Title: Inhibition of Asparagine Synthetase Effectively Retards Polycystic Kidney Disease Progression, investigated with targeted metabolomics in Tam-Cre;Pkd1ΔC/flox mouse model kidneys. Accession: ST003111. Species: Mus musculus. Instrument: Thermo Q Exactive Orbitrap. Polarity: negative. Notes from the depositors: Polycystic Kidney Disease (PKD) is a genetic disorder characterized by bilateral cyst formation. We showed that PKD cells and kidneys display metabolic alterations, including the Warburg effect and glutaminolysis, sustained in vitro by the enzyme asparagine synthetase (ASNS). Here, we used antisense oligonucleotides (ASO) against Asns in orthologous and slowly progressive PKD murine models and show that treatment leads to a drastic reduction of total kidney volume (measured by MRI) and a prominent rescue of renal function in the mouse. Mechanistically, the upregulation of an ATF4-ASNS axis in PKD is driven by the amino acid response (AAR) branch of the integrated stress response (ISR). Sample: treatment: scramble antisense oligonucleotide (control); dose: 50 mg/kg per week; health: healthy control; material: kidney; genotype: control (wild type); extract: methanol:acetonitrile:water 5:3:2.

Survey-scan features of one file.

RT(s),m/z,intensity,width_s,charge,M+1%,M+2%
198,811.532,1.2e5,7,-,-,-
198,237.099,1.0e5,7,-,-,-
198,176.895,9.1e4,6,-,-,-
198,525.201,8.3e4,6,-,-,-
198,342.173,6.8e4,3,-,-,-
198,266.151,6.8e4,7,-,-,-
198,592.323,6.6e4,5,-,-,-
198,803.197,6.2e4,3,-,-,-
199,168.989,1.1e5,2,-,-,-
199,773.534,8.3e4,4,-,-,-
199,829.579,5.8e4,2,-,-,-
199,411.170,1.1e5,4,-,-,-
199,589.337,6.0e4,6,-,-,-
199,365.236,1.0e5,2,-,-,-
200,389.327,1.4e5,4,-,-,-
200,431.356,8.3e4,3,-,-,-
200,147.412,7.8e4,7,-,-,-
200,817.535,7.2e4,2,-,-,-
200,599.544,3.4e5,2,1,43,-
200,395.293,7.3e4,3,-,-,-
200,157.087,6.7e4,7,-,-,-
200,375.309,6.4e4,2,-,-,-
200,499.712,6.2e4,2,-,-,-
200,450.297,6.1e4,3,-,-,-
200,273.075,7.8e4,4,-,-,-
200,106.926,7.2e4,4,-,-,-
200,159.942,4.3e5,35,-,-,-
200,84.009,7.5e4,12,-,-,-
201,876.506,1.1e5,3,-,-,-
201,355.285,1.0e5,2,-,-,-
201,487.706,7.8e4,5,-,-,-
201,143.035,6.3e4,4,-,-,-
201,614.563,6.0e4,2,-,-,-
201,201.957,6.0e5,6,-,-,-
201,83.025,5.7e5,1,-,-,-
201,199.851,8.8e4,15,-,-,-
201,213.077,7.6e4,10,-,-,-
201,203.056,5.7e4,2,-,-,-
201,389.295,1.4e5,2,-,-,-
201,97.328,7.5e4,3,-,-,-
201,102.932,6.2e4,5,-,-,-
202,117.932,2.6e5,2,-,-,-
202,134.866,1.2e5,19,-,-,-
202,868.606,7.1e4,2,-,-,-
202,227.202,6.3e4,4,-,-,-
202,115.921,1.6e5,11,-,-,-
202,158.944,1.3e5,6,-,-,-
202,580.360,9.0e4,5,-,-,-
202,217.108,5.8e4,3,-,-,-
202,83.025,4.8e5,1,-,-,-
202,119.933,2.4e5,5,-,-,-
202,366.222,1.8e5,10,-,-,-
202,171.048,5.9e4,4,-,-,-
203,116.948,1.1e5,14,-,-,-
203,215.846,9.7e4,6,-,-,-
203,213.150,6.4e4,4,-,-,-
203,513.365,5.9e4,3,-,-,-
203,344.175,8.7e4,8,-,-,-
203,227.092,7.8e4,5,-,-,-
203,843.594,7.5e4,6,-,-,-
203,171.030,5.8e4,3,-,-,-
203,271.119,5.7e4,4,-,-,-
203,498.704,1.6e5,2,-,-,-
203,679.547,8.9e4,8,-,-,-
203,359.295,8.9e4,2,-,-,-
203,573.310,8.2e4,5,-,-,-
203,835.533,6.9e4,2,-,-,-
203,678.552,1.0e5,6,-,-,-
203,212.999,6.1e4,4,-,-,-
204,83.025,5.2e5,1,-,-,-
204,295.264,1.8e5,4,-,-,-
204,521.387,9.2e4,5,-,-,-
204,116.906,7.5e4,9,-,-,-
204,80.917,5.5e5,6,-,-,-
204,80.975,1.2e5,6,-,-,-
204,116.948,9.3e4,5,-,-,-
204,98.939,7.5e4,2,-,-,-
204,97.328,7.4e4,4,-,-,-
204,421.149,7.4e4,4,-,-,-
204,65.015,7.3e4,2,-,-,-
204,116.959,6.9e4,6,-,-,-
204,371.138,6.5e4,3,-,-,-
204,215.859,1.0e5,19,-,-,-
204,134.047,7.1e4,4,-,-,-
204,116.934,3.9e5,2,-,-,-
204,144.923,2.4e5,25,-,-,-
204,203.056,5.7e4,6,-,-,-
205,116.938,1.9e5,1,-,-,-
205,115.950,9.0e4,23,-,-,-
205,147.412,7.9e4,4,-,-,-
205,325.311,7.1e4,3,-,-,-
205,71.014,6.3e4,10,-,-,-
205,340.001,5.8e4,3,-,-,-
205,395.293,6.1e4,1,-,-,-
205,199.061,8.5e4,5,-,-,-
206,369.301,1.0e5,2,-,-,-
206,160.038,8.6e4,8,-,-,-
206,365.272,7.2e4,2,-,-,-
206,132.923,1.8e5,14,-,-,-
206,293.179,1.5e5,3,-,-,-
206,218.858,1.5e5,2,-,-,-
206,134.897,1.1e5,12,-,-,-
206,266.151,8.1e4,7,-,-,-
206,122.976,7.5e4,9,-,-,-
206,217.072,6.6e4,5,-,-,-
206,367.272,6.6e4,2,-,-,-
206,327.180,6.5e4,9,-,-,-
206,72.993,6.1e4,11,-,-,-
207,160.943,2.3e5,37,-,-,-
207,819.210,1.0e5,4,-,-,-
207,126.936,9.7e4,2,-,-,-
207,868.607,8.7e4,12,-,-,-
207,187.098,7.3e4,7,-,-,-
207,103.040,7.2e4,12,-,-,-
207,131.035,7.1e4,6,-,-,-
207,892.608,6.5e4,4,-,-,-
207,161.914,4.4e5,32,-,-,-
207,158.943,1.4e5,5,-,-,-
207,243.087,6.4e4,10,-,-,-
207,115.004,6.2e4,2,-,-,-
207,571.326,5.9e4,1,-,-,-
207,185.082,5.8e4,5,-,-,-
207,83.025,3.8e5,1,-,-,-
207,924.506,8.1e4,4,-,-,-
207,66.010,7.7e4,17,-,-,-
208,158.935,1.5e5,6,-,-,-
208,366.217,7.1e4,2,-,-,-
208,297.047,1.7e5,3,-,-,-
208,225.062,8.2e4,3,-,-,-
208,242.056,6.3e4,5,-,-,-
208,875.494,5.6e5,3,-,-,-
208,149.010,5.3e5,3,-,-,-
208,166.040,4.9e5,4,-,-,-
208,224.028,4.3e5,4,-,-,-
208,314.078,2.9e5,4,-,-,-
208,88.130,2.2e5,4,-,-,-
208,315.076,2.1e5,3,-,-,-
208,91.022,2.0e5,3,-,-,-
208,876.128,2.0e5,3,1,51,-
208,900.505,1.7e5,5,-,-,-
208,387.097,1.6e5,4,1,35,-
208,817.213,1.6e5,2,1,67,-
208,829.579,1.3e5,3,-,-,-
208,298.156,1.2e5,3,-,-,-
208,88.352,1.2e5,2,-,-,-
208,877.509,9.1e4,9,-,-,-
208,88.241,8.8e4,3,-,-,-
208,861.550,8.7e4,3,-,-,-
208,175.061,8.6e4,3,-,-,-
208,153.869,8.6e4,9,-,-,-
208,536.406,8.2e4,3,-,-,-
208,229.072,7.9e4,4,-,-,-
208,597.368,7.9e4,11,-,-,-
208,309.174,7.6e4,9,-,-,-
208,551.362,7.0e4,2,-,-,-
208,421.148,6.2e4,2,-,-,-
208,875.127,2.2e5,3,-,-,-
208,117.931,1.4e5,2,-,-,-
208,926.522,8.7e4,6,-,-,-
208,395.293,6.5e4,3,-,-,-
209,513.365,6.7e4,2,-,-,-
210,167.038,3.0e5,1,-,-,-
210,487.206,2.0e5,9,-,-,-
210,819.551,1.3e5,2,-,-,-
210,500.720,1.1e5,2,-,-,-
210,499.206,1.0e5,4,-,-,-
210,157.886,9.9e4,6,-,-,-
210,241.063,8.8e4,5,-,-,-
210,904.527,7.9e4,9,-,-,-
210,478.294,7.9e4,4,-,-,-
210,299.149,6.1e4,3,-,-,-
210,99.926,7.4e5,2,-,-,-
210,248.080,4.7e5,17,-,-,-
210,369.301,2.6e5,2,1,29,-
210,389.292,1.8e5,27,-,-,-
210,158.935,1.4e5,8,-,-,-
210,91.022,1.3e5,1,-,-,-
210,702.597,1.2e5,12,-,-,-
210,397.255,9.9e4,5,-,-,-
210,75.009,8.2e4,6,-,-,-
210,403.288,7.5e4,2,-,-,-
210,365.273,7.2e4,2,-,-,-
210,389.296,6.8e4,4,-,-,-
210,521.387,6.6e4,12,-,-,-
210,417.322,6.5e4,2,-,-,-
210,114.020,6.2e4,4,-,-,-
210,84.009,6.0e4,9,-,-,-
211,513.355,7.1e4,2,-,-,-
211,203.056,6.3e4,3,-,-,-
211,429.213,2.1e5,2,-,-,-
211,876.502,1.5e5,16,-,-,-
211,158.943,1.4e5,6,-,-,-
211,343.886,1.3e5,4,-,-,-
211,316.779,1.2e5,15,-,-,-
211,133.992,7.7e4,7,-,-,-
211,580.359,7.1e4,3,-,-,-
211,258.864,1.0e5,6,-,-,-
211,196.028,8.1e4,18,-,-,-
211,340.000,6.2e4,6,-,-,-
211,255.088,1.2e5,2,-,-,-
211,162.914,7.7e4,4,-,-,-
211,534.354,7.1e4,6,-,-,-
212,339.327,1.5e5,5,-,-,-
212,194.049,8.9e4,5,-,-,-
212,392.284,7.2e4,2,-,-,-
212,223.118,6.2e4,5,-,-,-
212,378.294,6.1e4,3,-,-,-
213,343.177,6.3e4,13,-,-,-
213,207.106,1.9e5,8,-,-,-
213,158.943,1.4e5,5,-,-,-
213,199.851,8.3e4,5,-,-,-
213,243.124,6.7e4,3,-,-,-
213,143.035,6.4e4,3,-,-,-
213,126.936,6.2e4,5,-,-,-
213,165.019,2.6e5,20,-,-,-
213,132.923,1.9e5,4,-,-,-
213,134.897,9.8e4,2,-,-,-
213,216.851,8.7e4,2,-,-,-
213,114.932,6.9e4,6,-,-,-
213,353.342,6.2e4,4,-,-,-
213,122.976,6.1e4,7,-,-,-
214,345.883,7.4e4,9,-,-,-
214,157.886,7.1e4,2,-,-,-
214,849.448,6.2e4,6,-,-,-
214,83.025,5.4e5,2,-,-,-
214,158.935,1.1e5,9,-,-,-
214,611.384,1.1e5,13,-,-,-
214,403.289,1.1e5,8,-,-,-
214,287.994,1.0e5,11,-,-,-
215,589.336,8.8e4,15,-,-,-
215,345.168,8.2e4,6,-,-,-
215,847.443,3.3e5,5,1,43,-
215,83.058,2.9e5,7,-,-,-
215,117.932,2.6e5,4,-,-,-
215,677.550,2.0e5,14,1,61,-
215,535.403,1.4e5,4,-,-,-
215,653.459,1.1e5,8,-,-,-
215,83.169,1.1e5,7,-,-,-
215,392.317,7.4e4,6,-,-,-
215,147.412,5.8e4,2,-,-,-
215,750.528,1.7e5,5,-,-,-
215,569.329,1.4e5,15,-,-,-
215,617.482,1.0e5,2,-,-,-
215,680.550,5.7e4,3,-,-,-
215,143.035,5.7e4,3,-,-,-
215,83.025,4.4e5,1,-,-,-
215,467.287,1.9e5,26,-,-,-
216,585.529,6.9e4,6,-,-,-
216,426.187,6.4e4,5,-,-,-
216,199.098,6.0e4,5,-,-,-
216,749.524,6.9e5,11,-,-,-
216,85.030,7.4e4,4,-,-,-
216,378.294,7.2e4,6,-,-,-
216,229.067,6.8e4,14,-,-,-
216,137.892,2.4e5,2,-,-,-
216,343.886,8.6e4,4,-,-,-
216,222.121,8.2e4,6,-,-,-
216,97.931,5.8e4,6,-,-,-
216,97.328,5.7e4,2,-,-,-
217,93.001,6.7e4,2,-,-,-
217,926.521,6.6e4,6,-,-,-
217,200.986,7.0e4,3,-,-,-
217,171.103,1.6e5,5,-,-,-
217,134.897,6.8e4,6,-,-,-
217,417.322,6.4e4,2,-,-,-
217,130.957,5.9e4,6,-,-,-
218,721.503,2.9e5,8,-,-,-
218,443.242,1.3e5,10,-,-,-
218,237.099,1.0e5,4,-,-,-
218,679.546,1.0e5,4,-,-,-
218,325.311,7.3e4,4,-,-,-
218,759.509,7.3e4,8,-,-,-
218,97.328,6.1e4,7,-,-,-
218,173.046,3.6e5,16,-,-,-
218,344.175,1.6e5,10,-,-,-
218,347.094,9.1e4,3,-,-,-
218,261.985,8.0e4,3,-,-,-
218,588.341,7.8e4,2,-,-,-
218,349.091,6.0e4,4,-,-,-
218,202.970,6.4e4,2,-,-,-
219,277.051,1.7e5,12,-,-,-
219,283.252,9.7e4,4,-,-,-
219,136.893,7.0e4,4,-,-,-
219,166.994,2.1e5,22,-,-,-
219,722.507,1.3e5,2,-,-,-
219,570.466,1.0e5,7,-,-,-
219,570.331,9.0e4,5,-,-,-
219,652.425,7.1e4,6,-,-,-
219,207.106,2.2e5,4,-,-,-
219,117.926,1.2e5,8,-,-,-
219,154.966,7.5e4,9,-,-,-
219,231.051,5.9e4,1,-,-,-
220,590.472,1.9e5,4,-,-,-
220,174.934,1.3e5,14,-,-,-
220,114.020,8.3e4,7,-,-,-
220,80.917,5.0e5,16,-,-,-
220,724.485,6.0e4,2,-,-,-
220,70.816,8.9e4,3,-,-,-
220,329.270,5.0e5,4,1,21,-
220,567.536,4.3e5,3,1,41,-
220,757.657,4.0e5,5,1,55,-
220,319.241,3.5e5,4,1,24,51
220,117.932,2.1e5,2,-,-,-
220,523.349,1.8e5,4,-,-,-
220,68.174,8.3e4,4,-,-,-
220,441.263,7.5e4,7,-,-,-
221,513.355,9.6e4,11,-,-,-
221,87.009,5.1e5,7,-,-,-
221,285.271,5.3e5,4,-,-,-
221,589.469,5.0e5,4,-,-,-
221,587.339,2.0e5,11,-,-,-
221,345.282,1.0e5,4,-,-,-
221,395.293,8.6e4,3,-,-,-
221,571.326,6.3e4,7,-,-,-
221,419.151,2.2e5,5,-,-,-
221,421.148,1.2e5,3,-,-,-
221,215.056,1.1e5,6,-,-,-
221,369.258,7.7e4,5,-,-,-
222,275.054,4.9e5,10,-,-,-
222,342.173,1.5e5,14,-,-,-
222,273.075,1.0e5,6,-,-,-
222,401.141,8.3e4,12,-,-,-
222,70.816,6.9e4,2,-,-,-
222,200.986,5.9e4,3,-,-,-
222,87.009,5.7e5,1,-,-,-
222,513.365,9.0e4,3,-,-,-
222,158.935,8.8e4,4,-,-,-
222,450.297,8.0e4,3,-,-,-
222,158.944,7.5e4,2,-,-,-
222,459.351,6.4e4,4,-,-,-
222,99.045,5.9e4,4,-,-,-
223,99.926,6.3e5,4,-,-,-
223,310.283,1.1e5,3,-,-,-
223,88.004,5.3e5,3,-,-,-
223,366.222,2.6e5,8,1,16,-
223,157.051,1.3e5,18,-,-,-
223,152.986,1.2e5,6,-,-,-
223,83.025,6.4e5,2,-,-,-
223,169.051,7.0e4,4,-,-,-
223,367.271,5.8e4,2,-,-,-
223,223.118,5.9e4,6,-,-,-
224,87.009,6.2e5,3,-,-,-
224,309.280,4.8e5,4,-,-,-
224,389.326,1.2e5,3,-,-,-
224,112.955,9.9e4,11,-,-,-
224,289.093,9.6e4,5,-,-,-
224,227.041,6.9e4,4,-,-,-
224,392.317,6.6e4,7,-,-,-
224,120.931,5.8e4,4,-,-,-
224,117.019,3.6e5,5,-,-,-
224,116.934,1.3e5,4,-,-,-
224,371.138,1.1e5,5,-,-,-
224,259.082,1.0e5,3,-,-,-
224,199.061,8.0e4,3,-,-,-
224,103.004,4.5e5,4,-,-,-
224,245.103,2.6e5,7,-,-,-
224,138.971,2.4e5,4,-,-,-
224,203.056,2.0e5,4,-,-,-
224,217.072,1.7e5,4,-,-,-
224,329.288,1.6e5,4,-,-,-
224,143.071,1.3e5,7,-,-,-
224,73.030,1.2e5,3,-,-,-
224,261.098,8.9e4,5,-,-,-
224,161.100,7.8e4,2,-,-,-
224,547.422,7.0e4,4,-,-,-
224,315.109,7.0e4,4,-,-,-
224,297.244,6.8e4,3,-,-,-
224,185.046,6.5e4,6,-,-,-
224,115.004,6.4e4,11,-,-,-
224,71.014,6.3e4,9,-,-,-
224,345.156,6.0e4,3,-,-,-
224,411.170,3.3e5,3,-,-,-
224,449.294,2.7e5,6,-,-,-
224,701.594,2.2e5,5,-,-,-
224,175.061,2.1e5,4,-,-,-
224,101.024,2.0e5,6,-,-,-
224,227.093,1.5e5,2,-,-,-
224,535.403,1.5e5,4,1,42,-
224,171.066,1.3e5,5,-,-,-
224,886.553,1.0e5,3,-,-,-
224,301.129,8.4e4,3,-,-,-
224,132.030,7.9e4,2,-,-,-
224,465.307,7.5e4,2,-,-,-
224,159.030,7.5e4,5,-,-,-
224,212.999,7.2e4,3,-,-,-
224,723.981,6.4e4,3,-,-,-
224,389.273,6.0e4,4,-,-,-
225,231.087,5.5e5,4,1,15,-
225,159.066,4.7e5,3,-,-,-
225,898.491,4.2e5,2,1,68,-
225,902.523,3.6e5,2,1,73,19
225,579.357,3.5e5,3,1,39,-
225,403.325,3.5e5,3,1,31,-
225,453.271,2.6e5,3,1,24,-
225,201.077,2.4e5,3,-,-,-
225,687.578,2.0e5,3,1,59,-
225,187.061,1.9e5,5,-,-,-
225,131.035,1.8e5,6,-,-,-
225,210.044,1.7e5,1,-,-,-
225,97.066,1.5e5,5,-,-,-
